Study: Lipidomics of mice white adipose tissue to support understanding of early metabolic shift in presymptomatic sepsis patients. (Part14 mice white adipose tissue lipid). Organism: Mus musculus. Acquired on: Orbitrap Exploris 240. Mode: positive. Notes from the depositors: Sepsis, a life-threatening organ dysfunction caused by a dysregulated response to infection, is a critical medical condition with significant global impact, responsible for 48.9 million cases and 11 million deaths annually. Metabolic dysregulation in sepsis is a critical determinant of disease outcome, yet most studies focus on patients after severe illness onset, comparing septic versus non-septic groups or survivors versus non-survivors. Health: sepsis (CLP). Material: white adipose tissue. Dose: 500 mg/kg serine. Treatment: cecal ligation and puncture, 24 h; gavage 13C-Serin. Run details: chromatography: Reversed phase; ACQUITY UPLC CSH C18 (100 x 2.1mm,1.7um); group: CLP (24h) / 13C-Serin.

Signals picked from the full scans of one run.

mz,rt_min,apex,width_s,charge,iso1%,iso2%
601.179,4.17,7.2e5,3,1,50,-
536.165,4.17,5.4e5,5,-,-,-
203.086,4.17,4.8e5,6,-,-,-
505.106,4.17,4.4e5,3,-,-,-
763.181,4.17,4.2e5,14,-,-,-
633.150,4.17,3.8e5,10,1,41,-
820.222,4.17,3.4e5,4,-,-,-
658.225,4.17,3.0e5,7,-,-,-
623.235,4.17,3.0e5,5,-,-,-
503.887,4.18,3.2e6,4,2,64,-
202.078,4.18,2.7e6,5,1,10,-
638.271,4.18,1.6e6,4,1,58,33
504.107,4.18,8.1e5,4,-,-,-
656.226,4.18,5.2e5,14,-,-,-
336.260,4.18,5.0e5,4,-,-,-
209.102,4.18,4.9e5,3,-,-,-
652.285,4.18,3.9e5,3,-,-,-
415.037,4.18,3.6e5,4,-,-,-
579.196,4.18,3.4e5,3,-,-,-
281.052,4.18,3.0e5,4,-,-,-
288.922,4.19,2.8e5,36,-,-,-
822.147,4.21,1.2e6,5,-,-,-
823.148,4.21,1.1e6,5,-,-,-
824.146,4.21,1.0e6,3,1,47,21
934.639,4.21,4.2e5,3,1,63,-
642.211,4.22,2.0e6,4,1,63,40
730.245,4.27,2.9e6,4,1,66,45
852.230,4.27,7.0e5,6,-,-,-
853.231,4.27,6.1e5,6,1,86,41
685.187,4.28,1.5e6,5,1,64,53
758.276,4.28,1.1e6,5,1,72,59
668.177,4.28,9.3e5,5,-,-,-
723.143,4.28,6.6e5,4,1,58,58
669.177,4.28,6.6e5,5,1,44,20
505.087,4.28,6.5e5,4,1,40,33
707.169,4.28,5.2e5,5,1,72,49
521.117,4.29,3.1e5,5,1,46,35
538.181,4.32,4.9e5,5,1,50,35
598.149,4.35,2.8e5,5,1,52,41
381.315,4.37,5.4e5,5,1,39,-
726.530,4.38,1.3e6,5,1,42,16
670.468,4.39,9.5e5,5,1,45,11
850.179,4.39,5.1e5,5,1,65,70
698.499,4.39,4.6e5,4,1,39,-
822.147,4.40,1.8e6,6,1,74,65
503.887,4.40,1.2e6,5,2,63,-
714.250,4.40,7.6e5,4,1,59,47
1006.768,4.40,4.0e5,5,1,61,16
429.089,4.40,3.5e5,8,-,-,-
727.143,4.41,1.1e6,7,1,73,53
818.241,4.41,5.7e5,8,-,-,-
819.242,4.41,5.0e5,8,1,76,40
783.110,4.42,1.6e6,6,1,63,57
804.227,4.42,1.3e6,7,1,78,56
808.224,4.42,4.4e5,9,1,73,-
767.135,4.42,3.5e5,3,1,46,43
852.231,4.43,6.8e5,6,1,82,76
707.169,4.43,3.5e5,8,-,-,-
667.177,4.44,2.7e6,5,1,60,46
730.245,4.44,1.2e6,10,1,58,48
836.254,4.44,5.8e5,5,1,57,55
496.472,4.44,4.1e5,5,1,36,-
745.153,4.44,3.9e5,5,1,68,61
746.261,4.44,3.4e5,10,-,-,-
780.191,4.45,1.6e6,6,1,74,56
758.276,4.45,9.5e5,8,1,72,52
445.120,4.48,3.4e6,5,1,42,24
422.399,4.48,1.8e6,5,1,26,5
355.070,4.48,1.1e6,5,-,-,-
239.095,4.48,5.9e5,5,-,-,-
580.228,4.49,1.4e6,5,1,53,35
972.163,4.49,8.4e5,9,1,97,87
221.084,4.49,6.0e5,5,-,-,-
535.170,4.49,5.2e5,5,-,-,-
536.169,4.49,3.5e5,8,-,-,-
573.126,4.50,3.1e5,5,1,51,39
205.122,4.51,5.6e5,6,1,14,-
423.326,4.52,2.6e6,6,-,-,-
446.315,4.52,9.6e5,5,1,32,-
431.068,4.52,4.0e5,5,1,39,-
505.087,4.52,3.0e5,7,1,45,-
829.584,4.54,2.5e6,5,1,60,18
843.603,4.54,1.0e6,4,1,62,18
857.615,4.54,6.5e5,5,1,73,-
412.306,4.54,3.7e5,5,-,-,-
823.604,4.55,8.7e5,5,1,49,-
224.128,4.55,8.0e5,57,-,-,-
714.249,4.55,3.9e5,4,-,-,-
376.313,4.56,2.4e6,4,2,49,-
751.619,4.56,2.3e6,5,1,47,17
654.210,4.57,9.8e5,5,1,54,35
836.200,4.57,4.6e5,5,1,73,81
299.062,4.58,1.6e6,5,1,24,20
297.082,4.58,1.1e6,5,1,26,13
613.111,4.58,6.2e5,5,-,-,-
633.092,4.58,5.3e5,5,1,44,58
356.071,4.58,3.6e5,5,-,-,-
202.078,4.60,2.5e6,5,1,11,-
626.180,4.60,3.0e5,5,1,64,-
554.442,4.61,3.7e6,5,1,36,10
203.086,4.61,5.7e5,6,-,-,-
281.051,4.61,2.9e5,6,-,-,-
658.439,4.63,5.8e5,5,1,48,-
778.212,4.63,2.8e5,7,-,-,-
585.349,4.63,2.8e5,4,1,44,-
490.233,4.64,4.5e5,4,1,36,19
743.174,4.65,4.4e5,7,1,69,63
806.243,4.65,3.4e5,5,1,79,64
554.175,4.66,3.0e5,8,-,-,-
714.506,4.72,2.8e5,4,-,-,-
580.229,4.73,1.2e6,3,-,-,-
225.043,4.77,3.7e6,5,-,-,-
268.978,4.77,2.2e6,5,-,-,-
297.082,4.77,2.1e6,6,-,-,-
227.449,4.77,1.8e6,6,-,-,-
761.209,4.77,1.4e6,5,-,-,-
372.102,4.78,3.7e6,5,-,-,-
429.088,4.78,3.2e6,5,-,-,-
373.098,4.78,1.9e6,6,-,-,-
281.051,4.78,1.4e6,7,-,-,-
389.112,4.80,2.9e6,5,-,-,-
519.138,4.80,2.8e6,5,-,-,-
223.064,4.80,2.7e6,5,-,-,-
817.259,4.80,2.6e6,5,-,-,-
503.107,4.80,2.3e6,5,-,-,-
285.010,4.80,2.2e6,5,-,-,-
227.022,4.80,1.8e6,5,-,-,-
430.090,4.80,1.6e6,5,-,-,-
820.239,4.80,1.0e6,7,-,-,-
803.244,4.81,2.9e6,7,-,-,-
827.244,4.81,1.3e6,5,-,-,-
790.248,4.82,3.3e6,6,-,-,-
791.249,4.82,3.3e6,7,1,72,-
704.212,4.85,1.5e6,16,-,-,-
698.498,4.85,1.5e6,3,1,62,-
712.515,4.85,9.8e5,4,-,-,-
653.441,4.86,7.2e5,3,-,-,-
751.619,4.87,2.1e6,5,1,54,-
614.162,4.87,4.2e5,13,-,-,-
557.152,4.87,4.1e5,4,-,-,-
376.313,4.88,1.3e6,5,2,57,-
573.126,4.88,8.6e5,4,-,-,-
912.197,4.88,8.1e5,3,1,91,75
575.124,4.88,3.9e5,3,-,-,-
580.228,4.90,3.7e5,3,-,-,-
745.154,4.95,2.1e6,5,-,-,-
747.153,4.95,1.4e6,5,1,62,30
783.110,4.95,1.4e6,5,1,69,52
746.154,4.96,1.7e6,5,-,-,-
788.196,4.96,5.8e5,3,1,61,-
730.244,4.96,4.6e5,5,1,56,51
804.227,4.97,7.0e5,5,1,70,58
430.653,4.97,5.1e5,6,3,75,-
645.476,4.98,1.0e6,7,2,77,-
802.162,4.98,2.9e5,6,1,54,-
836.199,4.99,2.9e6,5,1,82,65
696.483,4.99,3.8e5,5,1,50,-
752.545,5.00,4.2e5,5,1,59,-
624.255,5.02,4.1e5,5,1,52,37
519.139,5.03,2.1e6,5,1,49,29
503.108,5.03,9.8e5,5,1,50,32
300.145,5.03,3.8e5,77,-,-,-
754.539,5.05,6.3e5,7,1,54,-
656.190,5.08,3.2e5,5,1,54,49
864.232,5.08,2.9e5,13,-,-,-
818.242,5.09,6.8e5,5,1,78,65
912.197,5.10,4.5e5,6,-,-,-
913.198,5.11,4.6e5,5,1,73,43
804.553,5.11,3.6e5,8,1,52,24
822.146,5.12,6.0e5,5,1,69,58
566.213,5.13,6.8e5,5,1,53,36
972.164,5.13,5.9e5,9,1,90,79
675.543,5.13,3.3e5,6,1,46,12
469.365,5.14,2.9e5,5,-,-,-
429.373,5.16,7.0e5,5,1,40,9
595.137,5.18,6.4e5,5,1,53,36
700.253,5.18,2.7e5,5,1,59,49
535.170,5.19,1.2e6,5,1,53,32
684.454,5.19,3.4e5,5,1,47,-
552.197,5.20,6.2e5,6,1,54,25
926.249,5.23,9.6e5,6,1,87,75
383.331,5.23,3.5e5,5,1,33,-
672.454,5.23,3.1e5,15,1,47,14
645.476,5.26,2.8e5,6,2,83,-
669.155,5.29,1.9e6,5,1,58,50
714.214,5.29,5.1e5,4,1,54,41
707.112,5.29,3.0e5,5,1,54,48
1026.226,5.31,2.9e5,7,1,77,87
780.554,5.32,2.9e6,7,1,49,14
745.153,5.32,8.3e5,5,1,66,55
783.110,5.33,3.3e6,5,1,66,59
767.135,5.33,2.6e6,5,1,71,59
818.241,5.33,1.8e6,5,1,71,55
789.198,5.33,3.4e5,4,-,-,-
788.196,5.33,3.3e5,5,-,-,-
674.165,5.34,2.7e5,6,1,46,-
462.147,5.35,1.7e6,6,1,42,22
612.200,5.35,1.1e6,7,1,58,38
701.559,5.36,2.0e6,6,1,46,12
804.552,5.42,3.3e5,12,1,54,-
730.245,5.42,2.9e5,14,-,-,-
426.430,5.43,4.7e5,5,1,36,-
706.211,5.43,2.9e5,13,-,-,-
555.176,5.43,2.8e5,55,-,-,-
355.070,5.44,1.9e6,6,1,27,25
712.292,5.44,1.6e6,5,1,52,46
940.229,5.44,1.4e6,6,1,84,74
445.120,5.44,1.3e6,12,1,43,26
968.261,5.44,1.1e6,5,1,96,79
854.569,5.44,9.3e5,7,1,65,27
691.172,5.44,7.9e5,6,1,66,49
926.249,5.44,6.4e5,7,1,71,75
933.128,5.44,3.3e5,6,1,63,-
745.261,5.44,3.2e5,33,-,-,-
202.078,5.45,3.4e6,5,1,10,-
671.183,5.45,7.0e5,6,1,68,29
577.126,5.45,6.6e5,6,-,-,-
832.294,5.45,6.2e5,14,-,-,-
697.254,5.45,5.2e5,6,-,-,-
684.256,5.45,5.1e5,4,1,63,48
299.062,5.45,4.9e5,7,-,-,-
954.241,5.45,4.8e5,5,1,94,94
578.127,5.45,4.1e5,5,-,-,-
819.281,5.45,3.4e5,7,-,-,-
746.260,5.45,3.0e5,19,-,-,-
726.305,5.46,8.0e5,7,-,-,-
804.266,5.46,7.0e5,7,-,-,-
805.265,5.46,6.2e5,6,1,79,40
727.305,5.46,6.0e5,5,-,-,-
203.086,5.46,5.8e5,6,-,-,-
704.523,5.46,5.7e5,10,-,-,-
728.305,5.46,4.7e5,7,1,39,-
711.268,5.46,4.0e5,6,-,-,-
519.139,5.46,3.2e5,7,-,-,-
656.424,5.46,3.1e5,5,-,-,-
684.454,5.47,1.5e6,6,1,51,-
833.297,5.47,6.0e5,7,-,-,-
611.364,5.47,5.9e5,5,1,45,-
702.269,5.47,5.6e5,6,-,-,-
1000.268,5.47,3.0e5,5,-,-,-
797.162,5.47,2.8e5,6,-,-,-
716.229,5.49,1.7e6,5,-,-,-
717.230,5.49,1.3e6,5,-,-,-
383.331,5.49,1.2e6,5,1,25,-
718.228,5.49,9.9e5,5,1,42,16
837.621,5.50,5.6e5,6,1,47,-
744.260,5.50,4.9e5,36,-,-,-
972.164,5.56,3.4e5,19,1,95,81
517.903,5.57,1.4e6,6,2,62,-
804.227,5.58,1.6e6,5,1,67,58
818.242,5.58,1.3e6,6,1,79,67
767.136,5.58,1.2e6,6,1,75,54
783.110,5.58,1.2e6,6,1,66,64
745.154,5.58,8.2e5,5,1,71,69
741.195,5.58,6.5e5,5,1,66,63
754.538,5.58,4.1e5,9,1,61,18
834.294,5.58,3.7e5,7,-,-,-
1034.797,5.58,3.3e5,5,1,65,24
1028.226,5.58,2.9e5,6,1,89,67
788.269,5.67,6.9e5,5,1,75,59
926.251,5.67,5.2e5,7,1,80,76
968.260,5.70,1.6e6,7,1,90,76
954.243,5.70,7.0e5,7,1,84,70
877.160,5.70,3.8e5,6,-,-,-
917.148,5.70,3.6e5,5,1,82,80
879.159,5.70,2.8e5,6,1,61,32
940.229,5.71,1.7e6,7,1,89,74
612.200,5.71,1.7e6,7,1,54,40
933.127,5.71,4.4e5,7,1,88,-
806.570,5.72,3.4e5,7,1,51,20
830.569,5.73,2.1e6,13,1,58,17
754.563,5.76,1.1e6,6,1,57,15
698.499,5.76,8.5e5,5,1,41,12
726.531,5.76,3.6e5,5,1,40,-
902.575,5.76,3.3e5,6,1,63,-
714.214,5.77,2.4e6,6,1,63,49
741.195,5.77,5.4e5,6,-,-,-
671.156,5.78,3.6e5,7,-,-,-
822.148,5.78,3.4e5,5,1,66,68
203.086,5.78,3.2e5,13,-,-,-
202.078,5.79,1.7e6,13,1,11,-
728.230,5.79,5.6e5,7,1,61,34
687.122,5.79,4.5e5,5,-,-,-
670.157,5.79,3.2e5,9,-,-,-
780.553,5.80,1.3e6,8,1,50,-
801.161,5.80,6.2e5,5,1,67,51
878.248,5.80,3.0e5,6,1,82,85
858.130,5.80,2.8e5,5,-,-,-
864.231,5.81,1.1e6,5,-,-,-
865.232,5.81,9.9e5,5,1,68,43
730.538,5.82,3.7e6,8,1,50,15
669.155,5.82,4.4e5,9,-,-,-
968.260,5.88,3.3e6,7,1,84,76
940.228,5.88,2.4e6,8,1,94,81
954.244,5.88,1.1e6,7,1,87,81
933.127,5.88,7.6e5,7,1,81,82
918.145,5.88,4.8e5,5,-,-,-
917.148,5.88,4.7e5,7,-,-,-
919.149,5.88,4.7e5,7,1,63,31
877.160,5.88,4.3e5,6,1,83,70
788.269,5.89,4.6e5,6,1,65,56
782.565,5.89,3.1e5,13,1,49,43
445.120,5.90,1.3e6,7,1,40,25
647.145,5.91,4.9e5,6,1,67,60
668.263,5.91,4.5e5,6,-,-,-
669.263,5.91,3.1e5,5,-,-,-
627.284,5.91,3.0e5,5,1,49,-
371.101,5.92,3.7e6,6,1,31,17
654.247,5.92,2.5e6,6,1,62,42
689.560,5.92,9.0e5,7,1,48,11
517.902,5.92,6.0e5,7,2,58,-
355.070,5.92,5.9e5,14,1,29,-
741.195,5.92,3.9e5,7,-,-,-
519.139,5.92,3.1e5,7,-,-,-
832.294,5.93,5.2e5,6,1,76,62
804.267,5.93,3.8e5,7,-,-,-
402.349,5.97,7.7e5,6,1,33,-
385.347,6.00,6.1e5,5,1,25,-
790.212,6.01,1.7e6,6,1,73,59
804.226,6.01,7.1e5,6,1,79,58
783.110,6.01,6.5e5,5,1,68,57
818.240,6.02,4.8e5,5,1,67,58
745.154,6.02,4.1e5,6,-,-,-
746.153,6.02,3.5e5,7,1,73,38
577.126,6.03,3.2e5,5,1,48,34
972.164,6.06,4.4e5,7,1,96,82
429.373,6.07,3.2e5,21,1,32,-
686.186,6.12,3.4e6,5,-,-,-
723.143,6.12,1.1e6,4,-,-,-
725.141,6.12,5.9e5,5,-,-,-
730.245,6.12,5.9e5,4,-,-,-
687.185,6.13,3.0e6,5,1,50,21
595.136,6.13,2.8e6,5,1,50,40
746.260,6.13,3.5e5,4,-,-,-
789.525,6.14,4.8e5,4,-,-,-
780.553,6.15,1.1e6,8,-,-,-
877.261,6.17,3.7e6,7,-,-,-
864.266,6.17,2.4e6,8,1,79,-
836.230,6.17,8.6e5,5,-,-,-
876.176,6.17,8.6e5,7,-,-,-
285.010,6.18,2.3e6,7,-,-,-
248.059,6.18,1.1e6,3,-,-,-
308.026,6.18,1.1e6,7,-,-,-
212.810,6.18,1.1e6,7,-,-,-
213.060,6.18,9.9e5,7,-,-,-
891.276,6.19,3.3e6,6,-,-,-
853.357,6.19,2.8e6,7,-,-,-
212.816,6.19,1.4e6,7,-,-,-
901.261,6.19,1.2e6,7,-,-,-
223.064,6.19,1.1e6,10,-,-,-
227.450,6.19,1.0e6,7,-,-,-
283.030,6.19,9.5e5,6,-,-,-
203.086,6.20,3.7e6,7,-,-,-
851.390,6.20,2.7e6,6,-,-,-
445.120,6.20,2.5e6,6,-,-,-
281.051,6.20,1.2e6,7,-,-,-
913.198,6.20,1.2e6,9,-,-,-
227.022,6.20,1.2e6,5,-,-,-
503.107,6.20,8.2e5,4,-,-,-
297.082,6.20,8.0e5,9,-,-,-
359.029,6.21,3.6e6,7,1,35,-
268.978,6.21,3.4e6,7,-,-,-
857.203,6.21,2.7e6,6,1,42,47
866.265,6.21,1.9e6,8,1,59,-
212.566,6.21,1.9e6,7,-,-,-
225.043,6.21,1.8e6,7,-,-,-
429.089,6.21,1.8e6,6,1,45,-
213.065,6.21,1.1e6,8,-,-,-
213.315,6.21,9.1e5,7,-,-,-
835.229,6.23,1.3e6,7,-,-,-
914.196,6.23,1.2e6,5,-,-,-
564.251,6.27,2.0e6,5,-,-,-
566.250,6.27,6.0e5,4,-,-,-
654.247,6.28,7.8e5,5,1,65,46
582.473,6.30,1.3e6,7,-,-,-
609.189,6.30,8.2e5,5,1,57,50
780.230,6.30,3.0e5,22,-,-,-
519.139,6.31,1.4e6,12,1,53,56
428.364,6.31,3.7e5,3,-,-,-
427.357,6.32,3.2e5,5,-,-,-
578.478,6.33,6.3e5,7,1,40,-
728.232,6.33,5.4e5,6,1,70,-
475.004,6.33,3.3e5,5,-,-,-
723.143,6.35,3.7e6,7,1,67,59
744.260,6.35,3.5e6,7,1,67,46
579.106,6.35,9.3e5,6,1,47,34
758.276,6.35,9.0e5,6,1,52,47
707.169,6.36,1.4e6,7,1,62,56
563.074,6.36,9.8e5,7,1,41,34
716.230,6.36,4.5e5,7,1,52,48
912.197,6.39,2.0e6,7,1,87,78
819.172,6.39,1.5e6,7,1,66,52
968.260,6.39,7.8e5,6,1,89,82
986.215,6.39,5.3e5,12,-,-,-
801.162,6.39,5.3e5,7,-,-,-
841.154,6.39,4.3e5,6,-,-,-
842.154,6.39,3.8e5,7,1,85,41
878.240,6.39,3.7e5,3,-,-,-
729.121,6.39,3.3e5,6,-,-,-
728.537,6.39,3.3e5,5,-,-,-
